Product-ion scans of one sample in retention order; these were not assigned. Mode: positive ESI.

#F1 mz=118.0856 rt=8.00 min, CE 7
118.0860:100 118.0622:3 117.0550:2 117.0700:1

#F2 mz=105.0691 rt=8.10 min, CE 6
105.0686:100 103.0607:3

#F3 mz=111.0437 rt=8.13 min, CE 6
111.0433:100 111.0807:9 110.0631:5

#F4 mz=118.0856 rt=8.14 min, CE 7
118.0853:100 101.0164:1

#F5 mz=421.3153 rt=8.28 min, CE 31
376.2571:100 377.2603:31 292.2000:13 302.1833:12 209.1258:8 293.1829:8 303.1840:7

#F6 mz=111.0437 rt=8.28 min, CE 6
111.0432:100 111.0800:3 110.0578:2 111.0915:2 111.1191:1

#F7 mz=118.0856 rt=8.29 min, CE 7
118.0853:100 116.0572:1 115.0538:1

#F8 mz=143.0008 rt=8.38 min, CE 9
128.0587:100 116.0575:70 111.0442:58 105.0676:55 117.0685:51 143.0009:42 129.0616:41 114.0438:37 141.0711:31 112.1077:30 115.0539:28 102.0457:22 118.0654:13

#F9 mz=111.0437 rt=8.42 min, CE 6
111.0432:100 111.0802:6 110.0662:3

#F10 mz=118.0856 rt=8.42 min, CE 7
118.0853:100 115.0543:3

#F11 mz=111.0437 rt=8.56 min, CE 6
111.0436:100 111.0794:4

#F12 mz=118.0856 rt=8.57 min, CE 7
118.0856:100 104.0599:1

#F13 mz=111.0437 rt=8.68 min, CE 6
111.0433:100 111.0791:2

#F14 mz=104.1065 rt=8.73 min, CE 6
104.1063:100 103.0529:22 103.7863:3

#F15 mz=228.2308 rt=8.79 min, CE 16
228.2320:100 210.2179:14 187.0834:13 209.1285:12 109.0604:12 159.0913:11 183.0726:10 184.2046:9 109.1024:7 102.0904:7 111.0365:7 201.0883:5 196.0923:5 185.0976:5

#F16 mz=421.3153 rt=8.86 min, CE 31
376.2576:100 377.2608:28 302.1842:17 293.1821:12 292.1985:11 171.1375:6

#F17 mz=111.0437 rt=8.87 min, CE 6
111.0438:100 111.0791:7 111.1014:1

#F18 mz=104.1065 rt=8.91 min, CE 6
104.1061:100 104.0638:6 104.2516:2

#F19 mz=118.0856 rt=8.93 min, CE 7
118.0858:100 104.0624:2

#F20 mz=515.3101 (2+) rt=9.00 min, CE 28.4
104.1063:100 162.9438:9 478.3248:8 313.2706:8 184.0728:5

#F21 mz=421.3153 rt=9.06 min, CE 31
376.2561:100 377.2608:31 302.1828:17 292.1991:13 293.1824:10 303.1880:8 358.2466:6 209.1265:5 125.0696:4 294.1851:4

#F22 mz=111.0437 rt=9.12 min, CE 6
111.0435:100 110.1020:1

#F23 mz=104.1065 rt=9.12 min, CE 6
104.1064:100 103.0992:2 104.1556:1 103.0534:1

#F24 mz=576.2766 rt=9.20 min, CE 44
104.1064:100 459.2460:22 146.9812:21 313.2734:10 105.1092:6 162.1277:6 203.0047:4

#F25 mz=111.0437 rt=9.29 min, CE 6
111.0436:100 111.0807:4 110.0589:2

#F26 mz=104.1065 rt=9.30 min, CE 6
104.1064:100 103.1285:11 103.0546:10

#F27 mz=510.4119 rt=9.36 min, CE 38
104.1065:100 184.0718:61 124.9991:19 166.0609:6

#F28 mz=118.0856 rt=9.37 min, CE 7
118.0855:100 115.0534:5

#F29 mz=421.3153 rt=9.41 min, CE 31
376.2568:100 377.2597:19 292.1980:14 293.1821:12 302.1851:12 209.1265:8 294.1884:6 275.1708:5 119.0821:5 321.2029:4 358.2414:4

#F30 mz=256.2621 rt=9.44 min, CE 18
256.2633:100 112.1109:4 107.0473:3 199.1436:3 123.1136:3 238.2509:3 227.7412:2 239.2559:2 109.1018:1 102.0917:1

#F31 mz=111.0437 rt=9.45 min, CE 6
111.0438:100 111.0805:6

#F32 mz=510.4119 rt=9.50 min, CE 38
104.1064:100 184.0714:59 124.9990:23 166.0611:6 107.0858:6 201.1631:4

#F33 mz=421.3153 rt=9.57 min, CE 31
376.2568:100 377.2606:42 302.1837:22 209.1259:14 292.2005:10 303.1859:10 305.2312:7 293.1902:7 135.0805:4

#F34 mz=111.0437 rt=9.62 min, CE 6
111.0432:100 111.0732:1 110.9558:1 111.1246:1

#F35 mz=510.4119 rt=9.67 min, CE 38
104.1062:100 184.0716:73 124.9994:25 131.0835:11 143.0815:9 105.0676:7 164.1138:7 247.1650:7 140.1417:6 136.0818:6 333.1905:6 308.2365:5 245.1177:5 159.1149:5

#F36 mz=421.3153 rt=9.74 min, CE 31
376.2553:100 377.2604:28 302.1836:21 293.1860:12 209.1276:8 292.1999:6

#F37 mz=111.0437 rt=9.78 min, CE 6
111.0431:100 111.0781:6 110.0555:2 110.8604:1 111.1022:1

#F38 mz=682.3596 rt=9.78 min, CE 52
337.0214:100 147.1155:64 469.1126:35 393.0811:28 525.1710:24 117.0730:22 104.1073:20 393.1006:19 581.2354:15 146.9828:14 131.0836:14 343.9859:13 302.8259:8 338.1997:8

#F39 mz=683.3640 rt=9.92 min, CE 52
337.0205:100 581.2363:38 393.0845:37 147.1132:34 525.1767:28 163.0136:18 239.0438:13 413.0524:11 469.1095:9 582.2388:9 283.1259:7 526.1770:6 141.0695:5 109.1000:5

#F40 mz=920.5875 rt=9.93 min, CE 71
801.1770:100 357.2139:95 393.0823:72 165.0875:62 146.9804:59 104.1059:58 467.2423:55 355.2141:54 282.2174:47 587.3821:42 256.1121:42 758.3250:35 406.3021:25 352.9857:23

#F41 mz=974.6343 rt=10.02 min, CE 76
167.0352:100 155.9816:91 136.0496:79 337.0220:74 533.2852:72 155.0860:66 485.2626:57 339.2062:45 525.1695:44 323.2173:41 527.2824:22 147.9827:17 473.3078:15

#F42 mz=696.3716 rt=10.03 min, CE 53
337.0205:100 147.1155:66 393.0821:54 239.0438:23 525.1725:20 581.2367:16 469.1086:16 163.0127:15 394.0860:10 141.0679:7 105.0680:7 148.1189:7 151.0141:6 526.1786:6

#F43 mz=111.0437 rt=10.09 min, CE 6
111.0435:100

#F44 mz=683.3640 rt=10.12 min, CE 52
337.0218:100 525.1740:31 393.0801:28 147.1147:26 581.2380:24 469.1124:24 163.0143:19 141.0700:13 338.0203:13 394.0878:10 148.1186:7 293.6897:6 320.0171:6 295.1052:6

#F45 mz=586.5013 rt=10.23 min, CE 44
299.1372:100 300.1402:23 271.1417:15 211.0832:11 227.1168:8 212.1271:7 272.1451:7 107.0839:7 239.1139:6 214.1042:6 240.1233:6 225.0976:6 224.1041:5 119.0856:5

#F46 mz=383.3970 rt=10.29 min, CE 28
138.0544:100 109.0651:36 200.0350:36 109.1002:20 153.0774:14 121.0534:11 135.1128:11 107.0704:11 119.0834:11 281.1420:10 326.3419:10 197.1240:10 107.0501:9 121.1015:9

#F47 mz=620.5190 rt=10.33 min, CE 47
339.2463:100 187.1454:22 149.1288:21 121.1011:20 109.1001:18 125.0958:17 208.1421:17 179.1446:16 107.0868:15 338.2308:14 263.2294:14 251.1606:14 245.1261:13 297.2015:12

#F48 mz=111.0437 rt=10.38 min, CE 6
111.0433:100 111.1178:3 111.0883:1

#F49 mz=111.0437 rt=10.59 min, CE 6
111.0435:100 111.0802:6 110.0601:4 111.0185:3

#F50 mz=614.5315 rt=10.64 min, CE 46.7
104.1063:100 123.1142:46 177.1620:43 149.1297:41 109.1008:37 226.1627:33 145.0991:32 200.1151:31 403.9818:28 141.1307:28 107.0890:28 111.0229:28 308.2891:27 319.1291:26

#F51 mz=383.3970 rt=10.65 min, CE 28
138.0533:100 200.0363:43 136.0396:16 121.1001:16 107.0838:16 139.0556:9 130.1205:9 145.0975:7 253.1858:7 145.0621:6 152.0700:6 139.0062:6 106.0631:6 339.1543:5

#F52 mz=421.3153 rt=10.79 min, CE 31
376.2561:100 377.2596:32 302.1835:22 292.1990:15 293.1840:10 209.1265:8 149.0230:8 109.1009:6 125.0689:6 303.1813:4 143.0808:4 171.1339:4

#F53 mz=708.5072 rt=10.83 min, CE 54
184.0724:100 124.9992:30 439.2010:27 495.2610:26 185.0743:23 383.1353:15 186.0762:9 104.1070:5

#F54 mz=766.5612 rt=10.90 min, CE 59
184.0719:100 124.9991:38 102.1281:17 185.0741:6 104.1062:6 120.9667:6 203.1877:5 282.2759:5 119.0834:5 129.0539:5 146.9810:5

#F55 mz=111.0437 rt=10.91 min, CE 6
111.0438:100 111.0788:7 110.0589:4

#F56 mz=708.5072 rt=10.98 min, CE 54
184.0721:100 439.1999:95 495.2639:93 383.1373:72 327.0787:45 185.0743:33 124.9969:21 551.3143:12 311.2876:9 104.1064:9 307.1051:8 551.3624:6

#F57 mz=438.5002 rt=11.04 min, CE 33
438.4995:100 327.0732:13 193.1031:7 242.2827:5 214.2509:4 124.9987:3 308.1924:3 283.0898:3 270.3110:3 337.2329:3 335.2150:3 113.0641:2 210.1113:2 125.1320:2

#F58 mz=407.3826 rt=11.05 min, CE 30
407.3818:100 351.3214:50 352.3224:23 295.2584:15 376.2538:7 180.1467:6 184.0719:6 141.1122:4 321.2664:4 311.2325:3 346.0802:3 155.1511:3 239.1954:3 197.1762:3

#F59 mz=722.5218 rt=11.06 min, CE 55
184.0728:100 439.1996:36 185.0749:26 383.1364:20 495.2605:19 124.9980:15 283.2618:10 104.1076:7 327.0759:6 121.0976:6 109.0971:4 363.1613:4

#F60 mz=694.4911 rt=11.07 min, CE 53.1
439.2005:100 495.2628:70 383.1359:35 184.0703:24 251.0396:15 313.2090:14 125.0010:13 392.0659:13 366.3572:12 420.3847:12 143.0675:11 327.0715:11 228.2039:11 378.1635:9

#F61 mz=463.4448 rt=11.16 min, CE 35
463.4453:100 407.3821:29 351.3197:23 408.3844:11 295.2601:6 197.1758:5 363.6744:3 352.3308:2 119.0829:2 275.1133:2 461.2928:2 146.1029:2 461.4927:2 346.2071:2

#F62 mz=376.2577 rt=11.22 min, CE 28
376.2542:100 302.1830:46 292.1978:33 209.1262:28 275.1740:27 293.1855:27 319.1904:12 218.1280:9 191.1166:8 303.1819:7 126.0522:7 219.1081:6 358.2476:5 210.1315:5

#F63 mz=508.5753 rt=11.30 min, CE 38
508.5766:100 256.2603:41 284.2928:24 256.2990:7 102.0924:7 270.3130:7 158.1548:6 506.5512:5 116.1081:4 284.3262:4 285.2932:3 506.5181:3 301.0687:3 298.3136:3

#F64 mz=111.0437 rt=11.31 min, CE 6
111.0439:100 111.0790:8 111.2605:1 111.2825:1 110.0981:1

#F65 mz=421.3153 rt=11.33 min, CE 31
376.2568:100 377.2603:42 302.1831:14 209.1280:11 292.1990:8 149.0228:7 293.1852:6

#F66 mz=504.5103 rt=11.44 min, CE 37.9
504.5089:100 294.2740:5 280.2961:4 294.3116:3 282.2754:3 123.1169:3 476.5106:2 502.5140:2 278.2769:2 121.1008:2 415.1883:2 152.1379:1 317.2206:1 138.1162:1

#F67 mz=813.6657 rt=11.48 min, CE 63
184.0728:100 124.9994:22 185.0752:5

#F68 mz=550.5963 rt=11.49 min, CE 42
298.3089:100 298.3453:34 299.3132:26 310.3181:13 526.2152:12 259.1540:11 507.5636:10 354.3416:9 105.0783:9 354.3679:9 175.1291:9 133.0971:8 212.1963:7 548.5709:7

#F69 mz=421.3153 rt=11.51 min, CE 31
376.2569:100 377.2591:43 302.1865:18 292.2000:15 293.1809:11 275.1736:5 293.2000:5

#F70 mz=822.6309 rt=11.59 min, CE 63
184.0724:100 124.9994:15 146.9803:6 109.1002:5 104.1079:4

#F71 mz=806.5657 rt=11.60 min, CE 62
184.0715:100 124.9997:32 186.0755:12 185.0741:10 264.2649:9 227.0796:9 146.9805:8 109.1008:8 121.1009:6 162.9464:4 157.1007:4 265.2709:4

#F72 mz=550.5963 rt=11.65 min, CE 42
298.3074:100 298.3470:30 282.2728:18 312.3350:14 354.3680:13 209.1328:10 326.3355:10 299.3067:9 125.0960:9 492.5170:9 111.0737:7 174.1258:7 308.1680:7 121.1008:5

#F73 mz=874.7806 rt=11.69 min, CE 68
264.2638:100 185.0707:92 252.2658:90 111.0733:87 105.0677:84 133.0800:79 184.0720:73 392.3835:73 109.0969:68 163.1462:66 339.1474:66 162.9468:61 250.2538:59 107.0833:57

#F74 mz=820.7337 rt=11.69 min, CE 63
184.0721:100 125.0030:21 185.0687:13 127.0039:11 166.0597:11 277.2101:10 146.9814:10 186.0750:9 147.1146:9 535.5555:8 702.3895:8 308.3207:7 136.1142:6 284.2932:5

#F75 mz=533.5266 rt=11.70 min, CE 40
533.5248:100 477.4607:20 105.0000:8 421.3982:8 365.3411:4 309.2748:4 253.2085:4 478.4579:3 514.5286:2 155.1513:2 135.1142:2 310.3087:2 531.5012:2 111.0769:2

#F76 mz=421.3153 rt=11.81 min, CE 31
376.2552:100 377.2580:25 293.1829:18 302.1827:11 292.2011:11 149.0210:10 275.1713:6 303.1861:5 175.1098:5

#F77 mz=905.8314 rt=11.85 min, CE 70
184.0733:100 660.2026:97 111.1141:68 134.1064:51 537.8793:45 264.2345:39 121.0974:31 122.1013:18 250.2555:18 283.2569:10 264.2703:8 145.0991:5

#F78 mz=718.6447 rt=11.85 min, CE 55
327.3406:100 184.0712:90 109.1001:84 104.1055:62 105.0677:53 716.7430:41 264.2588:39 123.0788:37 282.2761:32 101.0576:32 697.7178:30 321.3276:26 370.3635:25 217.1971:24

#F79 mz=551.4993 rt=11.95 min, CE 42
109.1052:100 121.0984:47 110.1030:40 107.0842:36 296.2917:35 151.1456:28 298.3380:27 282.3169:22 119.0839:21 135.1125:20 519.3405:20 111.0807:19 219.2086:19 137.1344:17

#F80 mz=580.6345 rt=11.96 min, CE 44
492.5450:100 254.2833:95 282.3130:78 109.1006:44 121.1009:31 135.1146:28 123.1166:26 268.2993:23 493.5468:19 108.0875:17 315.0815:17 240.2649:14 225.0955:14 237.0997:14

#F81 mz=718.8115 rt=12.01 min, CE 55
718.8113:100 466.5289:7 716.7913:6 494.5627:3 492.5530:3 167.0888:3 476.5106:2 242.2795:2 464.5213:2 124.9959:2 716.7407:2 282.2812:2 561.6060:2 138.1247:2

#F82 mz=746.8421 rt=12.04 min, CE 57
746.8410:100 744.8214:15 494.5598:12 153.0933:6 306.3119:4 522.5933:4 743.7993:3 743.7684:3 184.0755:3 520.5794:3 331.0959:3 495.5662:3 697.3315:3 492.5410:3

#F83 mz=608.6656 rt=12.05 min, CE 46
282.3122:100 520.5768:37 109.1010:26 195.0657:23 174.0874:17 207.1083:15 338.3724:12 111.0448:12 268.2974:12 308.2841:11 279.9932:11 219.1002:10 302.1512:10 448.1922:10

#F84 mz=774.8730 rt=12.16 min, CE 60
774.8714:100 184.0709:70 772.8500:33 520.5742:23 522.5847:19 492.5489:16 521.5759:14 493.5505:10 155.1034:9 546.5811:9 263.9942:7 309.2274:7 237.2406:6 268.2936:6

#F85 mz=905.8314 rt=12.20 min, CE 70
124.9977:100 109.1004:94 184.0723:74 270.2767:64 139.0722:62 121.0970:55 376.3899:47 502.3337:37 111.1100:31 138.9123:27 209.1130:22 273.9592:18 440.7961:6

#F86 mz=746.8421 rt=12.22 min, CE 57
746.8445:100 184.0721:77 744.8260:56 492.5457:33 121.1008:19 104.1131:17 104.9997:16 111.0809:15 464.5182:14 124.9985:13 334.3422:13 320.3233:12 147.0773:11 353.3170:10

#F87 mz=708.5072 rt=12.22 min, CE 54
383.1373:100 439.1994:87 495.2621:76 327.0744:13 292.2991:13 510.5541:10 147.1104:10 160.1180:10 251.0451:9 492.5548:9 107.0832:9 226.2553:9 289.2582:8 147.0816:8

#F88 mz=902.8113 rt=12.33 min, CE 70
107.0836:100 196.8588:75 200.8536:66 148.1186:64 198.1803:55 184.0716:48 111.0804:44 320.3296:43 109.0966:43 642.6348:42 177.0887:40 181.0246:38 538.5599:37 149.1288:13

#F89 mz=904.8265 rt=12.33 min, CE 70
184.0709:100 762.6933:98 107.0799:50 119.0830:49 149.1331:47 488.2823:41 188.1233:39 121.0973:34 265.0003:22 266.2440:15 136.1268:11 203.1120:8

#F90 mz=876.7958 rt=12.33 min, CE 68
107.0834:100 109.1023:85 184.0708:51 119.0827:47 124.1180:41 242.0177:38 135.1180:37 122.1147:37 146.9805:29 148.1141:28 136.0858:24 202.8501:24 165.1635:18 406.4285:17

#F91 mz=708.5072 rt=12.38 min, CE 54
439.1994:100 495.2610:77 383.1386:30 327.0774:27 184.0706:8 105.0639:7 161.1288:7 551.3264:7 492.5648:6 112.9688:6 258.2767:6 209.1135:6 132.0775:6 493.2354:6

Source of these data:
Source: Homo sapiens
Mass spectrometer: Agilent 6550 QTOF
Method: RPLC positive mode
Material: follicular fluid
This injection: sample source: Follicular fluid; fertility status: Control
Data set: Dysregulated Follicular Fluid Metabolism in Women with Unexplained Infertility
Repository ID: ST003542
